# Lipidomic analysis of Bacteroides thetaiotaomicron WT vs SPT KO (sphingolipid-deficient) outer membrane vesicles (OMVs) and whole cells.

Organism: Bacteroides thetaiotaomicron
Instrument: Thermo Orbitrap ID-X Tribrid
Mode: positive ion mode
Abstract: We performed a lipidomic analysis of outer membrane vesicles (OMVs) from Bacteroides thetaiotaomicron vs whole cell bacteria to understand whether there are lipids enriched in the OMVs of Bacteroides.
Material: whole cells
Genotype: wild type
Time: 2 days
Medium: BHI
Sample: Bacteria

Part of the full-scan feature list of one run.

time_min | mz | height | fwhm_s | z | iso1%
7.72 | 984.151 | 4.7e5 | 2 | 2 | 122
7.72 | 1161.900 | 4.7e5 | 5 | 1 | 71
7.72 | 987.692 | 4.4e5 | 2 | 2 | 79
7.72 | 1309.860 | 3.7e5 | 3 | - | -
7.72 | 1322.958 | 3.4e5 | 2 | 1 | 76
7.72 | 1072.203 | 3.3e5 | 3 | 2 | 116
7.72 | 639.494 | 3.2e5 | 5 | 1 | 55
7.72 | 524.504 | 3.1e5 | 3 | - | -
7.72 | 586.540 | 2.9e5 | 3 | 1 | 33
7.72 | 1301.877 | 2.8e5 | 3 | 2 | 188
7.72 | 1308.426 | 2.8e5 | 2 | 2 | 108
7.72 | 317.214 | 2.7e5 | 3 | - | -
7.72 | 600.520 | 2.7e5 | 3 | 1 | 53
7.72 | 995.142 | 2.6e5 | 2 | 2 | 138
7.72 | 1003.125 | 2.3e5 | 2 | 2 | 63
7.72 | 1409.405 | 2.0e5 | 3 | - | -
7.72 | 998.681 | 2.0e5 | 3 | 2 | 86
7.72 | 677.416 | 1.9e5 | 3 | 2 | 114
7.72 | 1386.890 | 1.8e5 | 3 | - | -
7.72 | 762.460 | 1.7e5 | 7 | 2 | 75
7.72 | 1154.712 | 1.7e5 | 4 | - | -
7.72 | 1068.663 | 1.7e5 | 4 | - | -
7.72 | 1367.917 | 1.5e5 | 5 | 2 | 97
7.72 | 1286.939 | 1.5e5 | 4 | - | -
7.72 | 1398.414 | 1.5e5 | 2 | 1 | 49
7.72 | 1405.466 | 1.4e5 | 2 | - | -
7.72 | 608.522 | 1.4e5 | 3 | - | -
7.72 | 228.196 | 1.4e5 | 2 | - | -
7.72 | 686.510 | 1.4e5 | 5 | - | -
7.72 | 1065.654 | 1.3e5 | 6 | 1 | 66
7.72 | 1357.427 | 1.1e5 | 4 | 2 | 154
7.72 | 765.970 | 1.1e5 | 8 | - | -
7.72 | 1076.246 | 1.1e5 | 2 | - | -
7.72 | 737.403 | 1.1e5 | 10 | - | -
7.72 | 1458.908 | 1.0e5 | 3 | - | -
7.72 | 688.939 | 9.9e4 | 3 | - | -
7.72 | 1434.002 | 9.6e4 | 3 | - | -
7.72 | 731.383 | 8.6e4 | 5 | - | -
7.72 | 1345.938 | 8.2e4 | 5 | - | -
7.72 | 734.428 | 5.6e5 | 4 | 1 | 47
